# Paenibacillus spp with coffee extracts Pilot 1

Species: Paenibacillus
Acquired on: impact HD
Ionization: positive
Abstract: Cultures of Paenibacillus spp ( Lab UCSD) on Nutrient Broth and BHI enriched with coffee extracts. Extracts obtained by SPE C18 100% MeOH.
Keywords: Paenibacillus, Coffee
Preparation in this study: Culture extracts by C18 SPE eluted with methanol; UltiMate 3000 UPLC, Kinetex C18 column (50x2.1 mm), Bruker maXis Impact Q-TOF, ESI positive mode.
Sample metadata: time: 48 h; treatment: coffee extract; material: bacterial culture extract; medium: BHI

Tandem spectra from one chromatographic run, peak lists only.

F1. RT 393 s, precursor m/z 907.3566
- WEAK (<5%): 515.1956
- VERY STRONG (>60%): 907.3549

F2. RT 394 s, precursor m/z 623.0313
- MEDIUM (5-25%): 393.9610,475.9886,455.9814,413.9694,331.9437,415.9657
- STRONG (25-60%): 477.9837,558.0146
- VERY STRONG (>60%): 540.0037,623.0317

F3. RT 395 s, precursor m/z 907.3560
- WEAK (<5%): 515.1916
- VERY STRONG (>60%): 907.3563

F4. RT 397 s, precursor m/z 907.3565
- WEAK (<5%): 515.1942
- VERY STRONG (>60%): 907.3561

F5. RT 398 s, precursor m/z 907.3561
- WEAK (<5%): 515.1930
- VERY STRONG (>60%): 907.3553

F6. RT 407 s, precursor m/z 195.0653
- WEAK (<5%): 139.0410,111.0231,111.0400,69.0047
- MEDIUM (5-25%): 110.0392,123.0123,83.0231,109.0074
- STRONG (25-60%): 195.0656
- VERY STRONG (>60%): 138.0373

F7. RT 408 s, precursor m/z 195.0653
- WEAK (<5%): 109.0057,139.0413,154.0430,81.0096,111.0236
- MEDIUM (5-25%): 110.0385,195.0655,123.0120,83.0227
- VERY STRONG (>60%): 138.0377

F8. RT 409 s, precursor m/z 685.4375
- WEAK (<5%): 519.2554,228.9649,214.9476,104.9586,172.9542,230.0936,243.1162,200.9306,439.1390
- VERY STRONG (>60%): 685.4381

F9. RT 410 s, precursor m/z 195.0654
- WEAK (<5%): 109.0062,139.0407,111.0414,111.0248,154.0352
- MEDIUM (5-25%): 123.0113,83.0233
- STRONG (25-60%): 110.0383,195.0652
- VERY STRONG (>60%): 138.0372

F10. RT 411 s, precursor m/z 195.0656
- WEAK (<5%): 81.0068,111.0241,154.0458
- MEDIUM (5-25%): 123.0128,139.0402,83.0235,109.0067
- STRONG (25-60%): 110.0393,195.0654
- VERY STRONG (>60%): 138.0375

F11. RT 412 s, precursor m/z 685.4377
- WEAK (<5%): 519.2618,421.1305,228.9651,176.0435,243.1163,214.9483,200.9310,184.8645,172.9543
- VERY STRONG (>60%): 685.4373

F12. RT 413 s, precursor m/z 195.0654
- WEAK (<5%): 139.0413,109.0066,98.0271,69.0049,70.0260
- MEDIUM (5-25%): 195.0659,123.0122,83.0241
- STRONG (25-60%): 110.0386
- VERY STRONG (>60%): 138.0371

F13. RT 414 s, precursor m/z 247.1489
- WEAK (<5%): 120.0506,154.0496,80.9115,189.0916
- MEDIUM (5-25%): 148.0596,107.0302,165.0879,125.0586
- VERY STRONG (>60%): 124.0563

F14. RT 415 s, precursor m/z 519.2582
- WEAK (<5%): 123.0862,90.9412,184.8671,444.3803,214.9421,446.4099,517.2110
- MEDIUM (5-25%): 104.9596
- VERY STRONG (>60%): 519.2574

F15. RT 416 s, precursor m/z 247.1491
- WEAK (<5%): 125.0627,154.0448,83.0249
- MEDIUM (5-25%): 107.0261,165.0883
- STRONG (25-60%): 148.0597
- VERY STRONG (>60%): 124.0562

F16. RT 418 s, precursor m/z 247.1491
- WEAK (<5%): 149.0626
- MEDIUM (5-25%): 125.0594,165.0862,107.0269,83.0222
- STRONG (25-60%): 148.0601
- VERY STRONG (>60%): 124.0570

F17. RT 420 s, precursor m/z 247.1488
- WEAK (<5%): 189.0908
- MEDIUM (5-25%): 107.0265,125.0594,83.0231,165.0889
- STRONG (25-60%): 148.0603
- VERY STRONG (>60%): 124.0560

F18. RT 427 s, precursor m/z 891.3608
- WEAK (<5%): 415.1389,499.1964,240.9517,383.2231,229.1371,148.9266,214.9483,628.3480,399.2010
- VERY STRONG (>60%): 891.3600

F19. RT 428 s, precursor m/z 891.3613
- WEAK (<5%): 416.1371,499.1977,228.9638,214.9485,240.9480,229.1343,195.0667,254.9615
- MEDIUM (5-25%): 415.1357
- VERY STRONG (>60%): 891.3620

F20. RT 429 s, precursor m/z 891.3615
- WEAK (<5%): 416.1368,254.9692,499.2020,383.2187,230.9221,889.5939
- MEDIUM (5-25%): 415.1328
- VERY STRONG (>60%): 891.3610

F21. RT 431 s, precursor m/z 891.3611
- WEAK (<5%): 499.1982,416.1409,383.2188,254.9669,184.8685,226.9330,240.9458
- MEDIUM (5-25%): 415.1376
- VERY STRONG (>60%): 891.3615

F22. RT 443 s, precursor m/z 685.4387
- WEAK (<5%): 519.2584,214.9466,186.9722,228.9648,172.9554,104.9589,520.2584
- VERY STRONG (>60%): 685.4389

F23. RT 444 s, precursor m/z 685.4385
- WEAK (<5%): 519.2633,254.9652,214.9469,186.9716
- VERY STRONG (>60%): 685.4382

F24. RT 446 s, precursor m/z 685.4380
- WEAK (<5%): 519.2609,104.9604,254.9687,172.9551,228.9624
- VERY STRONG (>60%): 685.4373

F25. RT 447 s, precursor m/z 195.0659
- WEAK (<5%): 139.0395
- MEDIUM (5-25%): 110.0384,123.0114,195.0647,109.0045,151.0720
- VERY STRONG (>60%): 138.0371

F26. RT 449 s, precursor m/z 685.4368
- WEAK (<5%): 519.2556,104.9591,240.9465,214.9482,172.9487,200.9326
- VERY STRONG (>60%): 685.4370

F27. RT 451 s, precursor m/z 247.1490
- WEAK (<5%): 83.0228
- MEDIUM (5-25%): 148.0587,107.0279,125.0565,165.0876
- VERY STRONG (>60%): 124.0564

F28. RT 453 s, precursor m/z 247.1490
- WEAK (<5%): 149.0644
- MEDIUM (5-25%): 107.0276,165.0872,125.0595
- STRONG (25-60%): 148.0594
- VERY STRONG (>60%): 124.0562

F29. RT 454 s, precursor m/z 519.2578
- WEAK (<5%): 517.3663,123.0848,446.3961,517.4647,90.9414,186.9704
- MEDIUM (5-25%): 104.9587,172.9552,184.8637
- VERY STRONG (>60%): 519.2579

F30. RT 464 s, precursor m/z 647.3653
- WEAK (<5%): 186.9736,104.9599,254.9664,214.9474,172.9545,90.9414,176.9883,645.5018,228.9649
- VERY STRONG (>60%): 647.3651

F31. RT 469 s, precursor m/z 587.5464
- WEAK (<5%): 104.9582,172.9554,585.5295,521.2673,184.8648,123.0113,186.9704
- MEDIUM (5-25%): 520.2611
- STRONG (25-60%): 519.2572
- VERY STRONG (>60%): 587.5455

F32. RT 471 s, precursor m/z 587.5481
- WEAK (<5%): 186.9763,585.5295,172.9564,585.4592,176.0424,240.9515
- MEDIUM (5-25%): 520.2674,104.9587
- STRONG (25-60%): 519.2575
- VERY STRONG (>60%): 587.5469

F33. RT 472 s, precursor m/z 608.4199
- WEAK (<5%): 172.9548,240.9496,186.9723,228.9640,214.9471,104.9585,323.1505,175.0105,200.9290
- VERY STRONG (>60%): 608.4202

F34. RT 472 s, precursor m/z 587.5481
- WEAK (<5%): 172.9545,521.2632,186.9725,585.5374,585.5103
- MEDIUM (5-25%): 520.2607,104.9578,585.4480
- STRONG (25-60%): 519.2561
- VERY STRONG (>60%): 587.5474

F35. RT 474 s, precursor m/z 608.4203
- WEAK (<5%): 104.9590,176.9906,605.4227,184.8673,254.9674,176.0411,437.1823,541.4188
- MEDIUM (5-25%): 172.9547
- VERY STRONG (>60%): 608.4208

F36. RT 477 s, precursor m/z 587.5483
- WEAK (<5%): 90.9389,172.9568,104.9583,186.9743,176.9893,191.0067
- MEDIUM (5-25%): 520.2627,585.4505
- STRONG (25-60%): 519.2577
- VERY STRONG (>60%): 587.5475

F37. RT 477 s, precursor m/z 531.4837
- WEAK (<5%): 104.9601,301.1961,90.9400,460.4106,529.4111,329.2321
- MEDIUM (5-25%): 123.0869,458.3921,176.0399
- VERY STRONG (>60%): 531.4850

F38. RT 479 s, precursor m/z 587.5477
- WEAK (<5%): 186.9731,585.5252,172.9548,521.2667,176.0388
- MEDIUM (5-25%): 520.2604,585.4471,104.9585
- STRONG (25-60%): 519.2576
- VERY STRONG (>60%): 587.5471

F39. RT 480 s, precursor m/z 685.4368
- WEAK (<5%): 254.9637,519.2587
- VERY STRONG (>60%): 685.4370

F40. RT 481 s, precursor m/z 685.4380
- WEAK (<5%): 519.2588,172.9566
- VERY STRONG (>60%): 685.4376

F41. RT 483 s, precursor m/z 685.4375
- WEAK (<5%): 519.2597
- VERY STRONG (>60%): 685.4370

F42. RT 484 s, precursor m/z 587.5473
- WEAK (<5%): 104.9600,172.9551,585.5279,186.9720,90.9417,176.0401
- MEDIUM (5-25%): 520.2598,585.4507
- STRONG (25-60%): 519.2574
- VERY STRONG (>60%): 587.5489

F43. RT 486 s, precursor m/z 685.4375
- WEAK (<5%): 683.4240
- VERY STRONG (>60%): 685.4370

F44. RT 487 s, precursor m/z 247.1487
- WEAK (<5%): 83.0217
- MEDIUM (5-25%): 165.0867,107.0260,125.0604
- STRONG (25-60%): 148.0587
- VERY STRONG (>60%): 124.0564

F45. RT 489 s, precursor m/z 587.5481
- WEAK (<5%): 172.9546,585.5172,529.3831,521.2588
- MEDIUM (5-25%): 585.4488,520.2600,186.9729,104.9596
- STRONG (25-60%): 519.2575
- VERY STRONG (>60%): 587.5473

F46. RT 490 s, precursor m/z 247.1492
- WEAK (<5%): 83.0241,149.0599
- MEDIUM (5-25%): 165.0865,107.0267
- STRONG (25-60%): 148.0598
- VERY STRONG (>60%): 124.0562

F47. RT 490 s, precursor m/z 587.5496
- WEAK (<5%): 186.9716,176.0440,158.9374,585.5265
- MEDIUM (5-25%): 585.4501,520.2626,104.9604,172.9535
- STRONG (25-60%): 519.2591
- VERY STRONG (>60%): 587.5475

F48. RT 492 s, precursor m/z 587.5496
- WEAK (<5%): 521.2634,186.9712,172.9598,176.0427,529.3926
- MEDIUM (5-25%): 585.4522,520.2605,104.9588
- STRONG (25-60%): 519.2582
- VERY STRONG (>60%): 587.5494

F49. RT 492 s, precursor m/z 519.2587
- WEAK (<5%): 104.9584,186.9745,517.3569,176.9901,175.0084,517.3173
- MEDIUM (5-25%): 123.0852,517.4660,444.3763
- VERY STRONG (>60%): 519.2585

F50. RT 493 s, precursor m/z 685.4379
- VERY STRONG (>60%): 685.4376

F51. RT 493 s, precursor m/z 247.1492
- WEAK (<5%): 65.9965
- MEDIUM (5-25%): 165.0882,125.0581,83.0237
- STRONG (25-60%): 148.0604
- VERY STRONG (>60%): 124.0560

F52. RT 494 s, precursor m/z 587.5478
- WEAK (<5%): 521.2714,186.9714,172.9549,585.5250
- MEDIUM (5-25%): 520.2576,585.4592,104.9586,176.0432
- STRONG (25-60%): 519.2588
- VERY STRONG (>60%): 587.5477

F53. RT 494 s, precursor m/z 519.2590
- WEAK (<5%): 517.2341,81.0352,186.9737,379.3284
- MEDIUM (5-25%): 444.3771,123.0872,517.4663,104.9583,517.3705
- VERY STRONG (>60%): 519.2573

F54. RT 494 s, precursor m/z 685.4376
- VERY STRONG (>60%): 685.4375

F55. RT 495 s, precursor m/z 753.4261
- WEAK (<5%): 519.2568,688.4485,703.4489,254.9664,704.4492,172.9571
- MEDIUM (5-25%): 687.4414,88.0762
- STRONG (25-60%): 686.4395
- VERY STRONG (>60%): 685.4374

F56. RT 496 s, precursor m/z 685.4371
- VERY STRONG (>60%): 685.4367

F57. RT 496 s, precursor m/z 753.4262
- WEAK (<5%): 688.4461,703.4466,519.2522
- MEDIUM (5-25%): 687.4437,88.0762
- STRONG (25-60%): 686.4393
- VERY STRONG (>60%): 685.4375

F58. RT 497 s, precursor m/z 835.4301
- WEAK (<5%): 173.0526,175.0088,688.4487,172.9543,104.9600
- MEDIUM (5-25%): 687.4463
- STRONG (25-60%): 686.4393
- VERY STRONG (>60%): 685.4362

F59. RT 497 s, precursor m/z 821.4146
- WEAK (<5%): 688.4426,158.1285,726.4655,156.9610,703.4465
- MEDIUM (5-25%): 687.4426
- STRONG (25-60%): 686.4395
- VERY STRONG (>60%): 685.4366

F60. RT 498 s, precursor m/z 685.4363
- VERY STRONG (>60%): 685.4361
